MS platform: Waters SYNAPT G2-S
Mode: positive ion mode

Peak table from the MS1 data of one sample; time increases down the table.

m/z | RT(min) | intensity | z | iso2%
895.708 | 11.32 | 4.2e2 | 1 | -
600.515 | 11.32 | 4.1e2 | - | -
689.530 | 11.32 | 4.1e2 | 1 | -
607.468 | 11.32 | 3.9e2 | - | -
869.689 | 11.32 | 3.9e2 | - | -
761.607 | 11.32 | 3.8e2 | - | -
874.785 | 11.32 | 3.6e2 | - | -
870.702 | 11.32 | 3.6e2 | - | -
532.469 | 11.32 | 3.3e2 | - | -
839.787 | 11.32 | 3.2e2 | - | -
858.701 | 11.32 | 3.2e2 | - | -
787.614 | 11.32 | 3.1e2 | - | -
841.668 | 11.34 | 5.3e2 | - | -
706.503 | 11.34 | 4.4e2 | - | -
859.700 | 11.34 | 4.3e2 | - | -
768.701 | 11.34 | 3.5e2 | 1 | -
864.668 | 11.34 | 3.4e2 | - | -
775.618 | 11.34 | 3.3e2 | - | -
739.574 | 11.34 | 3.2e2 | - | -
761.572 | 11.34 | 3.0e2 | - | -
124.087 | 11.35 | 8.7e2 | - | -
860.719 | 11.35 | 3.0e2 | - | -
187.144 | 11.35 | 3.0e2 | - | -
665.536 | 11.37 | 5.3e2 | - | -
413.267 | 11.37 | 4.9e2 | - | -
680.484 | 11.37 | 3.6e2 | - | -
870.737 | 11.37 | 3.3e2 | - | -
830.674 | 11.37 | 3.0e2 | - | -
663.452 | 11.39 | 6.2e3 | 1 | 12
701.408 | 11.39 | 4.9e3 | 1 | 17
685.434 | 11.39 | 4.6e3 | 1 | 14
693.528 | 11.39 | 1.6e3 | 1 | -
836.771 | 11.39 | 6.9e2 | - | -
607.390 | 11.39 | 5.8e2 | 1 | -
721.501 | 11.39 | 4.6e2 | 1 | -
723.485 | 11.39 | 3.0e2 | - | -
705.503 | 11.41 | 6.4e2 | - | -
872.723 | 11.41 | 4.6e2 | - | -
395.205 | 11.41 | 4.3e2 | - | -
990.781 | 11.41 | 3.0e2 | - | -
388.393 | 11.41 | 2.9e2 | - | -
469.328 | 11.42 | 2.0e3 | 1 | -
721.507 | 11.42 | 6.3e2 | 1 | -
393.239 | 11.42 | 5.9e2 | - | -
824.758 | 11.42 | 5.0e2 | - | -
667.558 | 11.42 | 4.6e2 | - | -
684.576 | 11.42 | 4.6e2 | - | -
667.606 | 11.42 | 3.8e2 | - | -
680.476 | 11.42 | 3.6e2 | - | -
485.302 | 11.44 | 2.4e3 | 1 | -
814.573 | 11.44 | 3.9e2 | - | -
807.725 | 11.44 | 3.6e2 | - | -
782.600 | 11.46 | 6.8e2 | - | -
738.577 | 11.46 | 4.0e2 | - | -
910.716 | 11.46 | 3.7e2 | - | -
864.683 | 11.46 | 3.3e2 | - | -
499.315 | 11.47 | 3.7e2 | - | -
828.652 | 11.47 | 3.2e2 | - | -
871.715 | 11.49 | 8.0e2 | - | -
269.099 | 11.49 | 7.0e2 | - | -
577.447 | 11.49 | 5.5e2 | - | -
517.333 | 11.49 | 4.3e2 | - | -
850.789 | 11.49 | 4.2e2 | - | -
815.581 | 11.49 | 4.0e2 | - | -
351.143 | 11.49 | 3.7e2 | - | -
804.659 | 11.49 | 3.7e2 | - | -
508.580 | 11.49 | 3.5e2 | - | -
799.676 | 11.49 | 3.4e2 | - | -
871.730 | 11.51 | 4.9e2 | - | -
876.797 | 11.51 | 4.7e2 | 1 | -
621.358 | 11.51 | 3.8e2 | - | -
594.453 | 11.51 | 3.7e2 | - | -
483.343 | 11.51 | 3.7e2 | - | -
635.487 | 11.51 | 3.3e2 | - | -
600.466 | 11.51 | 3.2e2 | - | -
790.575 | 11.53 | 5.3e2 | 1 | -
776.624 | 11.53 | 3.8e2 | - | -
476.407 | 11.53 | 3.6e2 | - | -
706.509 | 11.53 | 3.5e2 | - | -
820.647 | 11.53 | 3.4e2 | - | -
692.617 | 11.53 | 3.3e2 | - | -
570.596 | 11.54 | 2.5e3 | 1 | -
499.321 | 11.54 | 3.3e2 | - | -
692.490 | 11.54 | 2.9e2 | - | -
803.648 | 11.56 | 5.7e2 | - | -
815.644 | 11.56 | 5.0e2 | 1 | -
810.762 | 11.56 | 3.7e2 | - | -
215.126 | 11.56 | 3.4e2 | - | -
484.253 | 11.56 | 3.2e2 | - | -
686.553 | 11.56 | 3.0e2 | - | -
837.774 | 11.56 | 3.0e2 | - | -
549.411 | 11.59 | 1.0e3 | - | -
457.273 | 11.59 | 7.8e2 | - | -
789.631 | 11.59 | 7.8e2 | - | -
732.510 | 11.59 | 7.8e2 | 1 | -
920.740 | 11.59 | 7.4e2 | 1 | -
304.299 | 11.59 | 7.2e2 | - | -
764.559 | 11.59 | 6.7e2 | 1 | -
832.238 | 11.59 | 6.5e2 | - | -
794.719 | 11.59 | 6.3e2 | - | -
